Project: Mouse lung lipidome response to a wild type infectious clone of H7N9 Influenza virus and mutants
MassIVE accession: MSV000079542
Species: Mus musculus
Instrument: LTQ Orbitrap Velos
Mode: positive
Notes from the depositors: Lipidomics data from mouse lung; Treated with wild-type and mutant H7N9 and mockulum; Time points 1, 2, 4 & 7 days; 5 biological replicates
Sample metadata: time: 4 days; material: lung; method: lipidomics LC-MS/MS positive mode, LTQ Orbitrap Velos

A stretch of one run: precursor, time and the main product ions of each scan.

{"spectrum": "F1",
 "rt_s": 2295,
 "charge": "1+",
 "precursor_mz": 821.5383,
 "x": [101.037,121.101,126.920,168.907,183.776,184.073,213.161,232.837,293.226,311.237,339.289,385.274,426.701,436.122,483.246,638.491,713.001,723.300,765.510,785.270],
 "i": [0.06,0.07,0.06,0.06,0.06,0.67,0.06,0.05,0.11,0.18,1.00,0.23,0.05,0.06,0.09,0.09,0.06,0.07,0.06,0.06]}

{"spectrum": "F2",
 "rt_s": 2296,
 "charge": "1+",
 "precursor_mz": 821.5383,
 "x": [184.101,311.264,329.193,339.236,385.195,459.322,483.339,626.982,627.875,636.574,649.600,681.503,699.524,747.769,761.657,762.502,763.636,779.434,785.598,802.959,803.627,804.696],
 "i": [0.07,0.19,0.06,1.00,0.72,0.07,0.18,0.21,0.06,0.12,0.13,0.15,0.06,0.08,0.09,0.16,0.10,0.23,0.09,0.08,0.92,0.29]}

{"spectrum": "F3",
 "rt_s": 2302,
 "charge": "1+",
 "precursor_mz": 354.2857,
 "x": [103.078,175.067,267.113,309.370,336.393,337.245],
 "i": [1.00,0.70,0.03,0.03,0.11,0.37]}

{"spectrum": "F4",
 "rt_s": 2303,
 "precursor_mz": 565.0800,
 "x": [195.128,364.350,371.092,379.406,425.110,433.226,455.108,456.392,476.861,495.482,501.333,503.581,505.439,509.155,519.480,520.632,528.601,529.542,530.391,546.736,547.540,548.542],
 "i": [0.05,0.05,1.00,0.04,0.03,0.05,0.05,0.05,0.06,0.03,0.05,0.04,0.10,0.27,0.03,0.08,0.05,0.05,0.03,0.24,0.34,0.11]}

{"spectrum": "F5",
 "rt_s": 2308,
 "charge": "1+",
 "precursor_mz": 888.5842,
 "x": [455.371,456.373,524.421,528.518,546.460,553.401,584.411,604.310,620.565,703.632,767.577,790.737,800.603,801.612,806.501,814.479,828.515,830.711,852.536,857.588,870.613,871.600],
 "i": [0.50,0.40,0.13,0.07,0.09,0.09,0.10,0.08,0.07,0.65,0.09,0.11,1.00,0.40,0.07,0.26,0.14,0.18,0.13,0.47,0.64,0.13]}

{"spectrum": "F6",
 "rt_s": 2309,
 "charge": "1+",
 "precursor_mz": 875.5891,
 "x": [467.294,487.342,591.519,623.529,629.547,690.702,703.506,770.645,786.593,787.575,788.591,789.707,790.667,801.573,815.624,817.715,830.652,843.563,844.769,857.605,858.280,858.955],
 "i": [0.10,0.12,0.10,0.14,0.10,1.00,0.13,0.54,0.17,0.24,0.21,0.45,0.27,0.10,0.46,0.15,0.46,0.26,0.13,0.93,0.17,0.10]}

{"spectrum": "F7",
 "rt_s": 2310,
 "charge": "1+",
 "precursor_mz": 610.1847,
 "x": [100.112,147.066,149.045,167.056,184.073,221.085,225.043,239.095,266.999,268.978,281.051,285.010,299.062,326.968,339.038,344.977,355.070,400.985,415.037,418.997],
 "i": [0.02,0.03,0.46,0.12,0.03,0.56,0.07,0.27,0.14,0.04,0.36,1.00,0.47,0.04,0.04,0.17,1.00,0.24,0.08,0.17]}

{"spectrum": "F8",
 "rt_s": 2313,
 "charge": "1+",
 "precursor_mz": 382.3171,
 "x": [103.025,175.056,179.096,211.218,294.366,308.250,309.331,319.276,322.269,323.280,324.280,325.198,334.009,336.271,337.285,346.186,347.351,364.251,365.272],
 "i": [1.00,0.52,0.02,0.03,0.04,0.02,0.03,0.05,0.03,0.04,0.02,0.02,0.02,0.04,0.29,0.06,0.02,0.41,0.14]}

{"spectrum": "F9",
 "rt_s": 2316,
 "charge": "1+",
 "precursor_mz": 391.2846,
 "x": [71.100,113.094,148.985,167.014,260.228,261.116,279.154,373.295],
 "i": [0.11,0.29,1.00,0.20,0.03,0.20,0.88,0.05]}

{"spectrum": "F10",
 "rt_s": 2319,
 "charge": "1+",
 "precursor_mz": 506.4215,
 "x": [155.136,223.828,253.148,265.283,283.078,289.136,303.128,335.309,403.083,409.298,419.261,420.202,425.248,443.254,446.086,447.163,448.286,461.284,462.374,488.312,489.384,491.104],
 "i": [0.16,0.03,0.03,0.04,0.04,0.04,0.03,0.03,0.03,0.04,0.15,0.04,0.07,0.13,0.03,0.05,0.03,1.00,0.06,0.37,0.19,0.03]}

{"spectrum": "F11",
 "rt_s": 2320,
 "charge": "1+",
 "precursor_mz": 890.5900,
 "x": [311.164,525.388,560.395,562.344,573.369,586.301,606.286,651.640,658.307,705.685,792.747,801.589,802.641,803.613,828.478,830.719,842.500,854.499,858.604,859.618,872.594,873.464],
 "i": [0.07,0.07,0.06,0.10,0.07,0.21,0.18,1.00,0.06,0.65,0.15,0.13,0.09,0.23,0.07,0.32,0.10,0.21,0.13,0.08,0.41,0.23]}

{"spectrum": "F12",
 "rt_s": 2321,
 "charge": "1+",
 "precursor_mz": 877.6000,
 "x": [671.604,687.652,692.761,693.584,708.706,719.449,731.598,779.709,786.915,790.597,791.564,792.558,799.908,814.829,829.624,832.661,845.757,847.510,859.010,859.688,860.655,864.197],
 "i": [0.14,0.14,0.48,0.29,0.25,0.14,0.16,0.13,0.18,0.49,1.00,0.57,0.14,0.20,0.14,0.20,0.20,0.17,0.16,0.62,0.29,0.17]}

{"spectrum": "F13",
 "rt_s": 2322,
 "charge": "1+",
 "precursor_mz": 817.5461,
 "x": [120.966,121.102,167.941,176.993,184.074,185.078,195.003,219.174,313.274,385.274,407.256,415.223,425.267,433.233,487.222,505.233,579.271,600.505,625.199,632.560,645.484,799.486],
 "i": [0.05,0.03,0.03,0.12,1.00,0.09,0.31,0.06,0.35,0.12,0.08,0.20,0.10,0.74,0.32,0.96,0.06,0.07,0.03,0.04,0.07,0.08]}

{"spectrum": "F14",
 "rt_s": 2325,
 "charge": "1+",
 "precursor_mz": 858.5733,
 "x": [96.077,110.019,120.966,138.932,166.022,175.955,179.859,184.073,207.998,308.085,351.210,440.101,513.526,584.475,651.538,673.518,729.133,771.490],
 "i": [0.06,0.06,0.25,0.06,0.06,0.07,0.07,0.53,1.00,0.05,0.08,0.07,0.08,0.06,0.13,0.49,0.06,0.72]}

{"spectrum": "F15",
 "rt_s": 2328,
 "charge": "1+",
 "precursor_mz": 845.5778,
 "x": [120.966,133.147,142.158,179.107,184.073,195.002,217.159,219.174,222.012,260.167,261.989,272.284,337.273,346.175,430.899,506.235,507.231,602.312,695.285,723.895,774.883],
 "i": [0.13,0.03,0.03,0.05,0.37,0.04,0.15,1.00,0.04,0.10,0.03,0.03,0.08,0.08,0.03,0.06,0.04,0.03,0.03,0.03,0.03]}

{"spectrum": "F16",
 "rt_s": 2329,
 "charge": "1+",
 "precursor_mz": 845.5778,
 "x": [203.152,217.119,219.148,346.201,457.280,505.322,506.269,507.344,509.395,564.405,576.318,631.177,632.389,660.739,688.350,744.583,782.576,785.613,786.615,827.618],
 "i": [0.02,0.14,0.36,0.16,0.03,0.06,0.10,0.09,0.07,1.00,0.07,0.02,0.57,0.11,0.09,0.04,0.05,0.02,0.02,0.11]}

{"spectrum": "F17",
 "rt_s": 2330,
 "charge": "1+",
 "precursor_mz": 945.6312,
 "x": [334.201,362.278,423.268,440.069,468.197,498.168,524.390,541.569,552.431,592.357,602.489,711.497,714.579,770.584,785.540,844.084,858.782,869.632,883.779,900.718,909.609,927.657],
 "i": [0.26,0.42,0.17,0.37,0.18,0.40,0.71,0.40,0.69,0.82,0.34,0.19,0.33,1.00,0.33,0.31,0.21,0.27,0.18,0.30,0.24,0.69]}

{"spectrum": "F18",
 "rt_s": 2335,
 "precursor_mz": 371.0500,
 "x": [111.033,129.013,147.001,161.043,195.006,203.129,237.031,241.107,259.174,268.982,294.943,310.966,312.994,325.321,326.191,329.001,329.842,353.239,354.155,355.061],
 "i": [0.02,0.14,0.08,0.03,0.23,0.02,0.02,0.18,0.54,0.03,0.09,0.10,0.02,0.03,0.03,1.00,0.02,0.16,0.04,0.47]}

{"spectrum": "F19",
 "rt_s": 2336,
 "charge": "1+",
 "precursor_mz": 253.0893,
 "x": [59.081,97.035,111.076,123.015,135.179,137.121,141.160,165.172,168.957,175.100,177.132,193.055,195.092,197.173,207.197,208.039,210.959,211.818,217.192,225.201,235.186,236.074],
 "i": [0.30,0.03,0.02,0.04,0.04,0.03,0.02,0.03,0.07,0.03,0.05,0.17,0.53,0.07,0.08,0.03,0.47,0.03,0.14,0.06,1.00,0.02]}

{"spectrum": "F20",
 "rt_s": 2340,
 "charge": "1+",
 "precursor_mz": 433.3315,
 "x": [85.088,99.121,127.046,141.062,148.967,275.066,287.818,289.059,293.097,307.147,320.905],
 "i": [0.31,0.16,0.55,0.59,0.06,0.85,0.02,1.00,0.21,0.20,0.03]}

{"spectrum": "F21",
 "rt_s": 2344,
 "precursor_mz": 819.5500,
 "x": [337.237,338.259,339.264,340.371,383.291,433.207,459.278,464.222,465.375,481.335,483.369,507.416,602.630,633.626,634.699,647.657,689.577,759.568,761.573,783.554,801.663,802.706],
 "i": [0.25,0.25,0.34,0.36,0.10,0.25,0.41,0.06,0.06,1.00,0.11,0.08,0.15,0.05,0.96,0.07,0.07,0.06,0.15,0.05,0.51,0.09]}

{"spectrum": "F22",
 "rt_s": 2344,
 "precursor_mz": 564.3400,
 "x": [219.175,260.165,346.177],
 "i": [1.00,0.31,0.23]}

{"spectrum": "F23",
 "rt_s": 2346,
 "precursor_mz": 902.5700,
 "x": [455.351,469.319,597.588,623.607,642.584,661.720,717.539,740.417,772.346,804.660,808.512,815.539,816.408,817.519,821.636,842.546,843.580,844.581,866.747,873.570,884.651,885.673],
 "i": [0.21,0.17,0.19,0.18,0.21,0.11,0.35,0.22,0.10,0.15,0.10,0.72,0.48,1.00,0.10,0.13,0.17,0.16,0.18,0.18,0.55,0.13]}

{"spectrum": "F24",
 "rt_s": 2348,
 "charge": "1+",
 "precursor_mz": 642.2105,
 "x": [149.045,163.062,221.084,223.064,225.045,237.080,266.999,281.052,285.010,297.085,299.062,341.019,355.070,359.030,371.103,400.985,429.088],
 "i": [0.08,0.02,0.05,0.18,0.03,0.45,0.04,0.15,0.29,0.04,0.23,0.13,1.00,0.18,0.04,0.02,0.07]}

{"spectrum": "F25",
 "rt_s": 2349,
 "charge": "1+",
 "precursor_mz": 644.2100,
 "x": [130.898,223.064,225.053,237.079,238.079,239.076,283.049,285.009,286.010,287.006,293.219,299.059,301.061,311.200,343.018,347.322,355.070,356.072,357.068,359.030,361.026,412.805],
 "i": [0.07,0.19,0.09,0.51,0.11,0.22,0.11,0.34,0.10,0.17,0.07,0.13,0.11,0.09,0.14,0.07,0.64,0.27,1.00,0.10,0.22,0.08]}

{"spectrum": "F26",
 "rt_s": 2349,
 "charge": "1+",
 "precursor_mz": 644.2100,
 "x": [207.081,223.102,225.044,355.080,356.107,357.080,371.157,372.109,373.094,445.133,446.149,447.174,579.184,593.576,595.111,609.232],
 "i": [0.03,0.08,0.04,0.12,0.08,0.20,0.15,0.11,0.28,0.07,0.05,0.19,0.07,0.02,1.00,0.16]}

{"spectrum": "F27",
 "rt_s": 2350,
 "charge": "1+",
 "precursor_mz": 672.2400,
 "x": [207.023,223.080,225.090,355.071,356.102,357.064,371.147,372.110,373.088,431.042,445.144,446.176,447.085,579.246,593.295,595.056,609.225,637.034,653.736,654.774,655.544],
 "i": [0.02,0.10,0.03,0.30,0.17,0.39,0.24,0.14,0.43,0.03,0.05,0.11,0.25,0.07,0.03,1.00,0.17,0.03,0.03,0.05,0.03]}

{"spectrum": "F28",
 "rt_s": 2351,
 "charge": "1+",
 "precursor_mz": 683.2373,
 "x": [194.964,264.297,498.486,502.545,520.619,559.461,583.483,585.527,589.545,601.389,607.654,609.458,619.612,623.436,624.526,625.532,626.862,629.022,637.650,638.412,664.649,665.521],
 "i": [0.18,0.36,0.44,0.33,0.19,0.35,0.17,0.28,0.20,0.27,0.35,0.22,0.40,0.39,0.38,0.25,0.22,0.29,0.57,1.00,0.55,0.58]}

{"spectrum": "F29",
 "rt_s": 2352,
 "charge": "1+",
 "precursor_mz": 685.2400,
 "x": [154.990,211.015,340.985,341.999,355.004,356.096,375.213,393.194,429.067,430.062,430.923,446.099,449.327,490.580,520.099,549.581,580.193,621.733,626.961,649.237,667.239,668.214],
 "i": [0.04,0.05,0.10,0.12,0.13,0.15,0.05,0.05,0.64,1.00,0.04,0.06,0.08,0.04,0.05,0.15,0.05,0.04,0.05,0.05,0.12,0.05]}

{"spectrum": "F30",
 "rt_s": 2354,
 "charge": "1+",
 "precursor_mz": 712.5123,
 "x": [265.223,294.187,359.263,455.260,469.208,501.390,519.301,539.532,540.558,545.410,575.620,576.557,580.797,614.563,631.596,636.441,638.357,649.661,667.632,668.906,694.458,695.404],
 "i": [0.20,0.26,0.20,0.19,0.19,0.27,0.25,0.18,0.41,0.21,0.23,0.43,0.21,0.34,0.18,0.26,0.22,0.45,1.00,0.21,0.68,0.22]}

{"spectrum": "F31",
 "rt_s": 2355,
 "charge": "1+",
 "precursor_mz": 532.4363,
 "x": [183.191,238.157,283.067,307.312,327.262,402.466,431.294,433.416,434.152,434.959,451.350,458.379,469.411,471.816,473.365,476.440,487.418,489.113,497.394,514.498,515.430,523.977],
 "i": [0.05,0.05,0.07,0.06,0.07,0.10,0.19,0.97,0.07,0.05,0.14,0.12,0.20,0.05,0.11,0.05,0.76,0.09,0.07,0.57,1.00,0.07]}

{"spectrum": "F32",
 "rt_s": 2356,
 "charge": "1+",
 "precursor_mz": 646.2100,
 "x": [100.112,113.116,152.105,167.867,170.081,170.790,216.093,225.058,237.078,238.079,239.076,283.049,285.009,286.010,287.007,301.059,343.022,357.069,358.067,359.062,361.026,484.189],
 "i": [0.22,0.18,0.19,0.19,0.22,0.19,0.17,0.30,0.81,0.54,0.67,0.31,0.49,0.40,1.00,0.50,0.32,0.98,0.34,0.55,0.49,0.20]}

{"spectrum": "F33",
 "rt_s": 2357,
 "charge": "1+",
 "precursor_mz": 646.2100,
 "x": [207.156,222.943,224.007,225.055,355.126,356.051,357.039,358.008,359.015,371.179,372.067,373.054,374.067,375.112,447.139,448.137,449.089,581.091,595.868,597.094,611.093,628.525],
 "i": [0.02,0.04,0.03,0.05,0.03,0.04,0.18,0.08,0.11,0.05,0.05,0.24,0.11,0.18,0.10,0.06,0.13,0.07,0.08,1.00,0.17,0.05]}

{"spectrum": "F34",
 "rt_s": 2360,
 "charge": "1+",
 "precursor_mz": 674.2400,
 "x": [223.021,224.949,355.112,356.039,357.033,358.082,359.107,371.001,372.068,373.062,374.060,375.118,446.454,447.213,448.120,449.126,581.124,596.360,597.119,611.171,656.733,657.592],
 "i": [0.07,0.06,0.11,0.20,0.54,0.36,0.34,0.09,0.08,0.41,0.24,0.27,0.09,0.18,0.16,0.27,0.13,0.21,1.00,0.25,0.10,0.09]}

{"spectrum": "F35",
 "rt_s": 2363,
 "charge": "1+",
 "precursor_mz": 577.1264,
 "x": [221.098,237.209,239.175,265.299,266.139,280.985,321.352,341.173,355.018,355.716,415.073,445.277,489.016,501.349,503.540,515.399,517.456,521.337,541.403,558.547,559.504,560.396],
 "i": [0.55,0.12,0.25,0.21,0.13,0.49,0.13,0.16,0.79,0.11,0.36,0.12,0.30,0.12,0.17,0.13,0.22,0.10,0.19,0.37,1.00,0.41]}

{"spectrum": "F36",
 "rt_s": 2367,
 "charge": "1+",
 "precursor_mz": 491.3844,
 "x": [308.284,337.267,403.068,417.022,431.487,432.197,433.236,434.261,435.323,445.447,446.347,447.265,449.426,455.430,473.369,474.384,475.357,491.386],
 "i": [0.02,0.02,0.08,0.03,0.02,0.03,0.03,0.02,0.02,0.14,1.00,0.02,0.03,0.04,0.27,0.10,0.02,0.05]}

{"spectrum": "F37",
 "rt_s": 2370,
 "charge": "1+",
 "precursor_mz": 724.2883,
 "x": [359.410,360.357,361.310,364.269,365.308,366.267,371.172,386.257,539.473,582.624,583.577,637.603,643.626,650.456,661.637,663.746,665.510,666.355,679.460,705.558,706.586,707.579],
 "i": [0.16,0.16,0.26,1.00,0.42,0.24,0.16,0.17,0.45,0.13,0.43,0.13,0.14,0.12,0.29,0.14,0.42,0.14,0.56,0.25,0.99,0.24]}

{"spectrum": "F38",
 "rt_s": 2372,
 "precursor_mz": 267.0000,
 "x": [109.125,123.042,137.115,139.085,154.896,165.095,169.150,179.201,193.172,195.212,207.077,209.176,210.226,211.088,221.190,223.151,225.128,231.241,239.208,248.277,249.214,250.150],
 "i": [0.09,0.14,0.10,0.06,0.06,0.10,0.23,0.06,0.09,0.10,0.14,0.11,0.06,0.50,0.20,0.06,0.09,0.40,0.13,0.09,1.00,0.09]}

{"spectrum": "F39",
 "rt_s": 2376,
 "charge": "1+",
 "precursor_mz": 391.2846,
 "x": [113.057,148.929,166.936,261.007,279.076,373.299],
 "i": [0.37,1.00,0.20,0.20,1.00,0.07]}

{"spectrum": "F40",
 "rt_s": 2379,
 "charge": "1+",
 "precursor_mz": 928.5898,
 "x": [268.980,286.991,287.994,305.001,510.207],
 "i": [0.02,1.00,0.15,0.03,0.02]}

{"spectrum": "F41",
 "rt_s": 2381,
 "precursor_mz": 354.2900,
 "x": [103.072,175.024,266.967,284.979,309.197,337.230],
 "i": [1.00,0.73,0.32,0.03,0.05,0.37]}

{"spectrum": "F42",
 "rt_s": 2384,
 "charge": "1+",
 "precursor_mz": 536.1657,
 "x": [147.066,149.045,167.055,221.085,223.063,225.043,239.095,281.052,299.062,326.966,341.019,344.977,355.070,359.029,415.037],
 "i": [0.03,0.55,0.14,0.12,0.10,0.04,0.05,0.71,1.00,0.06,0.10,0.22,0.03,0.14,0.44]}

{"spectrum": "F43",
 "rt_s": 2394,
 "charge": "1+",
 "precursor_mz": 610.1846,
 "x": [149.045,167.056,221.085,225.043,239.095,267.000,281.052,285.010,299.062,344.977,355.070,400.985,415.037,418.996],
 "i": [0.16,0.03,0.27,0.03,0.15,0.05,0.16,0.35,0.20,0.05,1.00,0.12,0.08,0.08]}

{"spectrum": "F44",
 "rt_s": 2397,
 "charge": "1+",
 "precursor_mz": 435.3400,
 "x": [99.047,127.079,128.103,141.094,142.166,275.008,276.108,277.091,289.051,290.154,291.173,294.194,295.250,308.217,309.154,320.977,322.873,324.903,375.138,390.375,399.302,417.338],
 "i": [0.21,0.58,0.36,0.54,0.47,0.31,0.88,0.89,0.34,0.82,0.91,0.16,0.23,0.18,0.21,0.23,1.00,0.30,0.15,0.15,0.14,0.83]}

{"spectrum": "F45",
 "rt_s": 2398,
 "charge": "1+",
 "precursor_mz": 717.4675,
 "x": [184.085,194.942,387.351,415.236,461.246,470.450,481.339,489.270,507.371,523.495,524.385,545.454,563.560,576.769,619.485,623.630,671.631,699.547,700.477,708.726],
 "i": [0.10,1.00,0.03,0.02,0.02,0.03,0.03,0.03,0.03,0.83,0.02,0.42,0.08,0.03,0.11,0.02,0.02,0.18,0.05,0.02]}

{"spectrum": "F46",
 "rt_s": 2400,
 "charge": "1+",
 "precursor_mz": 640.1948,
 "x": [281.020,283.241,297.032,298.937,341.212,355.106,371.145,373.040,455.401,508.522,562.335,576.710,577.568,580.629,582.463,583.550,584.420,593.276,594.979,621.588,622.454,623.581],
 "i": [1.00,0.03,0.75,0.26,0.03,0.39,0.13,0.24,0.04,0.03,0.04,0.07,0.07,0.04,0.04,0.06,0.03,0.03,0.97,0.07,0.21,0.03]}

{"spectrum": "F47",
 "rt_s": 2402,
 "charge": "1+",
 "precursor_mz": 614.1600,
 "x": [269.310,281.005,282.196,283.019,297.051,297.982,298.993,301.043,355.099,356.100,357.032,358.075,359.057,373.040,375.071,551.458,556.480,569.349,595.490,597.032,597.854,603.547],
 "i": [0.02,0.09,0.05,0.11,0.12,0.04,0.18,0.03,0.07,0.04,0.19,0.07,0.07,0.05,0.03,0.04,0.04,0.04,0.07,1.00,0.03,0.02]}

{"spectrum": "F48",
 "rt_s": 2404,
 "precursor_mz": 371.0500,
 "x": [129.012,147.062,195.042,203.043,237.166,241.200,253.086,259.148,268.986,287.031,294.983,311.030,313.177,328.198,329.034,329.768,352.334,353.116,354.134,355.080,355.934],
 "i": [0.11,0.10,0.24,0.03,0.02,0.11,0.02,0.29,0.03,0.02,0.11,0.11,0.03,0.03,1.00,0.05,0.04,0.21,0.03,0.49,0.02]}

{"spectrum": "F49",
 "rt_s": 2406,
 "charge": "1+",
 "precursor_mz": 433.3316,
 "x": [85.111,99.095,127.070,141.046,149.005,275.046,289.089,293.136,307.140,320.882,322.880],
 "i": [0.24,0.13,0.47,0.52,0.13,1.00,0.91,0.16,0.17,0.03,0.03]}

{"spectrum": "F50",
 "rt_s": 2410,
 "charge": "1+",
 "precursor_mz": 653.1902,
 "x": [195.025,341.386,369.351,391.225,447.212,463.556,467.493,468.390,522.017,555.303,571.727,572.622,589.789,590.603,593.532,595.432,597.433,608.959,635.285,636.447,637.212,644.626],
 "i": [0.19,0.25,0.21,0.15,0.60,0.16,0.11,0.29,0.11,0.23,0.13,0.15,0.17,0.19,0.13,0.28,0.27,0.36,1.00,0.30,0.22,0.15]}

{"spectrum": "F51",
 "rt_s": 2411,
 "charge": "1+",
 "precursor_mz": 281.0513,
 "x": [105.045,123.062,165.183,167.079,179.190,189.138,193.091,199.135,206.181,207.183,209.180,221.112,223.161,235.263,236.228,237.051,239.186,245.171,246.130,262.254,263.134,264.132],
 "i": [0.03,0.04,0.03,0.04,0.04,0.05,0.07,0.03,0.03,0.03,0.05,0.10,0.04,0.11,0.03,0.07,0.06,0.18,0.04,0.05,1.00,0.08]}

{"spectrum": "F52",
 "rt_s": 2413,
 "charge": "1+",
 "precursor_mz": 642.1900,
 "x": [223.082,281.144,282.073,283.045,297.059,298.091,299.017,300.977,355.028,356.004,357.110,371.180,373.288,445.175,467.398,579.419,593.189,596.426,597.074,607.207,624.521,625.503],
 "i": [0.15,0.87,0.37,0.64,0.79,0.40,0.74,0.27,0.63,0.19,0.26,0.69,0.23,0.31,0.16,0.21,0.86,0.39,1.00,0.17,0.27,0.16]}

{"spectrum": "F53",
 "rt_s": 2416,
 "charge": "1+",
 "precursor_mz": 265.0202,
 "x": [123.063,125.099,135.056,137.093,149.023,165.106,177.127,182.991,189.137,191.231,193.126,205.157,206.116,207.091,209.113,219.238,223.199,229.206,236.267,237.285,247.133,248.050],
 "i": [0.05,0.05,0.06,0.07,0.13,0.04,0.09,0.06,0.04,0.04,0.06,0.06,0.06,0.07,0.08,0.09,0.17,0.17,0.04,0.06,1.00,0.08]}

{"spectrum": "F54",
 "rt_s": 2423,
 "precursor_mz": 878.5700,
 "x": [286.934,522.514,565.527,574.300,594.351,622.541,640.196,693.569,711.681,790.573,791.620,792.598,802.750,803.916,815.624,818.502,820.667,832.638,833.566,856.943,860.622,861.625],
 "i": [0.38,0.14,0.14,0.18,0.18,0.12,0.15,1.00,0.18,0.29,0.67,0.36,0.20,0.12,0.25,0.12,0.43,0.22,0.18,0.12,0.80,0.43]}

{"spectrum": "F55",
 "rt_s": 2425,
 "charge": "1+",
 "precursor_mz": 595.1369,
 "x": [184.048,195.044,281.181,295.241,297.122,355.094,356.160,405.263,415.204,483.432,519.439,531.445,535.320,537.090,549.295,550.297,551.100,559.568,576.462,577.482,578.273,579.035],
 "i": [0.25,0.06,0.07,0.05,0.10,0.11,0.05,0.06,0.10,0.07,0.07,0.07,0.13,0.12,0.12,0.11,0.05,0.06,1.00,0.97,0.17,0.06]}

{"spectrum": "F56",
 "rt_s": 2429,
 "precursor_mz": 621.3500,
 "x": [161.014,172.988,225.008,229.038,239.027,271.166,281.085,285.192,295.124,335.180,337.148,351.151,415.172,416.100,433.269,509.225,565.273,603.484,621.353],
 "i": [0.03,0.02,0.12,0.08,0.13,0.02,0.04,0.02,0.02,0.03,0.12,0.03,0.77,0.05,0.02,0.05,0.24,0.03,1.00]}

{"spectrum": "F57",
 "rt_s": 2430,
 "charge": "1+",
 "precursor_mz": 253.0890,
 "x": [100.099,121.146,123.058,137.135,139.110,147.098,153.045,169.070,175.072,177.155,179.075,183.097,193.134,194.998,197.091,207.200,208.140,211.005,217.119,225.230,235.115,236.131],
 "i": [0.03,0.03,0.05,0.05,0.03,0.03,0.05,0.07,0.07,0.06,0.07,0.03,0.16,0.51,0.07,0.15,0.03,0.76,0.22,0.05,1.00,0.07]}

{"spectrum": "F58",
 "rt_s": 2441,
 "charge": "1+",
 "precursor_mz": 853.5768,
 "x": [231.116,385.243,387.185,463.396,525.295,541.052,597.573,623.568,668.619,681.627,699.494,755.499,759.617,766.504,768.722,779.888,793.533,795.663,808.766,834.939,835.700,836.655],
 "i": [0.35,0.19,0.34,0.18,0.54,0.15,0.18,0.77,0.61,0.49,0.34,0.17,0.13,0.20,0.15,0.17,0.47,0.56,0.12,0.25,1.00,0.23]}

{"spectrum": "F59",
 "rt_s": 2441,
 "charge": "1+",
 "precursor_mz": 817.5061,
 "x": [176.993,184.074,195.003,623.505,645.486,663.497,817.499],
 "i": [0.05,0.03,1.00,0.15,0.34,0.03,0.03]}

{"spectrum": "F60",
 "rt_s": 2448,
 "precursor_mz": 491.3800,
 "x": [288.190,402.993,428.305,445.396,446.350,447.217,455.335,473.394,474.369,482.782],
 "i": [0.02,0.06,0.02,0.19,1.00,0.06,0.03,0.24,0.03,0.03]}

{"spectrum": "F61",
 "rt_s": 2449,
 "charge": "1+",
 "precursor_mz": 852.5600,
 "x": [385.173,386.207,523.356,524.274,592.645,599.713,653.682,667.532,680.431,698.521,711.580,738.442,747.537,751.653,767.576,771.653,792.504,793.724,794.639,807.634,834.602,835.517],
 "i": [0.05,0.19,0.07,0.08,0.06,0.06,0.04,0.30,0.10,0.18,0.05,0.04,0.04,0.05,0.12,0.05,0.06,0.07,1.00,0.05,0.43,0.08]}

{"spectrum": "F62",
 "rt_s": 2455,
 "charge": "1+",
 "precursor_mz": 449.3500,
 "x": [99.112,141.079,142.154,143.151,150.076,167.110,168.057,289.174,290.205,291.206,307.284,308.189,309.180,310.051,313.337,389.386,393.141,403.475,404.388,431.259,432.425,433.194],
 "i": [0.21,0.81,0.78,0.24,0.07,0.08,0.07,0.23,0.65,0.70,0.26,0.98,1.00,0.06,0.38,0.07,0.20,0.08,0.12,0.48,0.07,0.14]}

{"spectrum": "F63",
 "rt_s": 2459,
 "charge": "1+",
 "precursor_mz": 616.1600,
 "x": [280.985,282.086,283.029,284.062,284.970,297.000,298.276,299.108,300.118,301.006,302.023,357.087,358.216,359.054,373.102,374.159,375.178,377.226,570.639,581.429,597.605,598.996],
 "i": [0.07,0.05,0.17,0.06,0.08,0.07,0.06,0.18,0.07,0.14,0.03,0.05,0.03,0.05,0.05,0.03,0.06,0.04,0.03,0.03,0.11,1.00]}
